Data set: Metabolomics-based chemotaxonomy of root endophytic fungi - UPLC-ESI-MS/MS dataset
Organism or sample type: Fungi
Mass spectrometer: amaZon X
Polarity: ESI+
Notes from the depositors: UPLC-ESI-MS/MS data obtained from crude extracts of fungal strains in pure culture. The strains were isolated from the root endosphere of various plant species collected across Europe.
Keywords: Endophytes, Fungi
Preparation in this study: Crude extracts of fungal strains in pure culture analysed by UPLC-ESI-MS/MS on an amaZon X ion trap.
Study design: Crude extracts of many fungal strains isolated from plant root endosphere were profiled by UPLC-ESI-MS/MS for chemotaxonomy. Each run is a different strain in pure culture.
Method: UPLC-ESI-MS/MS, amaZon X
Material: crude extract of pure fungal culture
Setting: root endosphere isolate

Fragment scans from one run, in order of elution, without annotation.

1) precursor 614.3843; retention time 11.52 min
#MZ	rel. int.
177.087	4
221.092	4
309.148	5
327.106	6
415.209	100
416.252	14
423.218	4
500.332	10
501.301	4
595.387	4
596.380	4
597.323	24
598.159	6

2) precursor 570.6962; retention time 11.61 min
#MZ	rel. int.
177.096	4
265.133	4
283.124	5
327.130	4
371.166	100
372.191	15
553.297	27
554.270	12

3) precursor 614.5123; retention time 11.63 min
#MZ	rel. int.
177.075	4
265.161	3
315.301	4
327.144	6
371.199	6
415.199	100
416.217	13
500.378	4
578.138	3
597.341	56
598.089	4
598.381	7

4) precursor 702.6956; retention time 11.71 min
#MZ	rel. int.
221.028	4
265.101	4
271.256	7
283.169	4
309.111	5
314.923	3
315.186	5
353.142	4
503.268	26
553.346	4
597.251	3
641.468	5
682.620	4
685.361	100
686.370	25

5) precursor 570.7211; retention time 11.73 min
#MZ	rel. int.
177.129	5
221.157	4
265.008	3
283.163	5
311.237	5
315.208	5
327.216	5
332.143	4
343.215	11
371.196	90
372.188	20
465.277	5
551.300	4
552.255	8
553.312	100
554.293	26
555.307	4

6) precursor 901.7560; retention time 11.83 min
#MZ	rel. int.
525.103	15
585.101	4
625.130	4
653.228	8
654.156	4
713.261	100
714.222	32
715.208	6
731.230	7
773.286	14
774.243	4
813.346	3
841.409	18
842.389	5
880.075	3
881.147	6

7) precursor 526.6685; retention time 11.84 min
#MZ	rel. int.
315.224	4
327.168	16
328.153	4
509.318	100
510.286	26

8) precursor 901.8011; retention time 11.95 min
#MZ	rel. int.
525.110	21
601.484	29
602.433	6
603.525	15
617.486	9
653.245	10
685.188	5
713.235	100
714.202	33
715.265	11
773.332	11
827.385	6
828.371	10
841.333	14
842.412	6
856.409	7
881.272	6
881.647	8
882.105	8
882.516	8
883.714	11
884.770	8

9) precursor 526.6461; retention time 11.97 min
#MZ	rel. int.
177.072	3
221.095	4
315.219	3
327.175	46
328.204	5
508.391	4
509.328	100
509.974	3
510.315	33
511.244	4

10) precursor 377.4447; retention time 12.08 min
#MZ	rel. int.
129.102	15
155.102	13
157.175	67
159.100	95
171.123	100
172.127	10
183.061	24
185.136	25
195.116	32
197.153	58
199.120	13
209.128	15
223.144	11
225.162	11
237.154	14
249.137	32
250.194	14
251.232	45
253.151	48
293.180	25
307.212	12
358.287	19

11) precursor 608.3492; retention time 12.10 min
#MZ	rel. int.
355.044	13
361.210	31
377.337	100
378.278	10
395.292	12
464.314	10
467.310	21
479.219	11
495.158	11
497.249	25
539.177	10
549.325	11
571.442	19
573.158	11
589.215	17
589.854	10
590.238	27
591.122	32
591.345	11
598.674	27
598.847	13
599.841	10

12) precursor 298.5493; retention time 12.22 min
#MZ	rel. int.
124.969	44
133.005	79
138.960	43
155.115	95
169.053	79
186.001	97
188.960	62
196.210	47
198.959	43
206.959	87
223.094	41
242.168	100
253.209	62
261.187	80
267.178	45
278.928	56
279.335	63
280.237	46
280.803	63
281.260	82
282.286	75
284.178	42

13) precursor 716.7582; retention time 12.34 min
#MZ	rel. int.
221.102	7
259.029	4
265.119	7
285.232	13
309.175	4
329.215	5
353.159	6
383.428	4
459.247	6
479.351	7
481.185	7
503.281	24
567.289	5
575.398	9
576.342	4
611.338	4
696.531	13
696.709	8
697.552	6
698.515	6
699.416	100
700.471	21

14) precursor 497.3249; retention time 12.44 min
#MZ	rel. int.
187.950	5
283.185	28
285.157	8
295.175	4
325.160	4
349.279	5
355.162	6
371.113	14
381.204	9
395.250	5
435.165	5
439.243	6
451.270	6
453.316	7
462.339	4
468.347	5
477.314	8
478.296	3
478.837	17
479.271	100
480.365	25
481.218	5

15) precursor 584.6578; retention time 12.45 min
#MZ	rel. int.
177.112	5
221.061	3
285.055	4
285.269	6
329.093	4
371.199	14
372.214	4
479.355	3
567.344	100
568.330	15
569.344	3

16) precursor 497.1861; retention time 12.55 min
#MZ	rel. int.
283.194	7
369.253	17
370.196	5
479.335	100
480.297	30
481.164	3

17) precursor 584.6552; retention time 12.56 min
#MZ	rel. int.
177.024	6
265.076	6
283.300	12
284.836	5
285.160	13
311.326	5
353.146	6
370.719	4
371.237	49
372.259	4
416.215	5
479.276	5
523.477	6
539.261	9
540.038	4
548.344	9
549.252	8
565.527	6
566.341	28
567.341	100
568.352	24
569.258	5

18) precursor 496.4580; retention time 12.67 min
#MZ	rel. int.
283.153	23
369.228	97
370.206	17
371.253	4
439.338	6
451.117	3
452.178	5
478.208	6
479.346	100
480.337	33

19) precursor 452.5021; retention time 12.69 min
#MZ	rel. int.
184.224	3
239.107	18
310.379	12
312.388	9
393.244	3
433.323	5
434.318	4
435.303	100
436.295	23

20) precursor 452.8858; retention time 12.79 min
#MZ	rel. int.
184.233	6
312.354	100
313.374	25

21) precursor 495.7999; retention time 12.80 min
#MZ	rel. int.
283.116	13
369.251	100
370.212	26
371.236	5
479.250	25

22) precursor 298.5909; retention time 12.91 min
#MZ	rel. int.
121.089	14
135.147	16
155.089	18
169.209	21
184.897	18
199.210	26
201.241	24
212.928	19
225.053	57
228.063	23
269.235	15
270.328	48
275.060	28
278.974	58
279.174	35
279.711	17
280.168	100
281.116	19
283.865	32
284.834	33
288.021	14
288.866	21

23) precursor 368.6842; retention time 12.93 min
#MZ	rel. int.
193.928	9
198.053	8
229.000	14
247.144	7
268.779	11
275.173	17
281.006	10
308.928	14
324.371	100
326.028	10
332.897	8
338.338	12
339.115	8
345.085	13
345.800	10
348.997	16
349.289	33
350.283	34
352.132	8
352.412	12
354.935	14
359.815	12

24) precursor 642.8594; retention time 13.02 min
#MZ	rel. int.
221.095	4
265.156	4
299.096	4
343.204	5
397.185	3
415.230	19
581.410	5
625.361	100
626.361	16
627.158	4

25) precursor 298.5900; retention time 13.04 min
#MZ	rel. int.
113.084	39
133.115	34
134.178	19
142.021	7
171.023	20
184.059	12
189.115	9
200.959	27
221.112	12
224.022	11
225.135	37
241.235	25
254.303	18
256.213	54
266.840	18
268.305	16
279.309	100
279.833	12
280.108	39
282.302	6
287.803	15

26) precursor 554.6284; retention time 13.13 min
#MZ	rel. int.
177.076	3
221.072	4
327.187	15
371.128	5
537.328	100
538.344	34

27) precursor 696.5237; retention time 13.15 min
#MZ	rel. int.
309.257	100
310.296	25
353.264	3
635.323	4
677.112	3
678.958	7
679.375	38
680.440	9

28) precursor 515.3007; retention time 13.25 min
#MZ	rel. int.
256.268	8
283.284	6
284.293	3
312.347	3
318.082	3
347.243	8
391.374	3
395.304	100
396.352	22
397.296	5
411.255	4
435.280	23
436.262	6
477.337	3
496.286	11
497.293	3
498.281	7
504.794	57
505.267	34
505.810	8
506.299	4
507.256	3

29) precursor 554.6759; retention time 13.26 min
#MZ	rel. int.
177.039	4
283.211	6
327.188	10
343.280	6
344.306	3
361.091	3
371.201	11
405.207	6
407.088	5
425.241	3
429.367	3
513.151	6
514.127	4
535.328	5
536.079	3
536.328	4
537.339	100
538.000	4
538.332	21
539.384	10

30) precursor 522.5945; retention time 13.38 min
#MZ	rel. int.
188.048	26
211.076	12
244.059	13
310.327	36
365.178	12
377.259	43
381.185	11
400.147	12
403.272	15
463.271	100
464.209	30
468.336	45
475.245	12
477.328	17
478.369	14
503.170	16
504.156	94
504.329	23
504.968	11
505.320	38
506.193	28
507.156	15
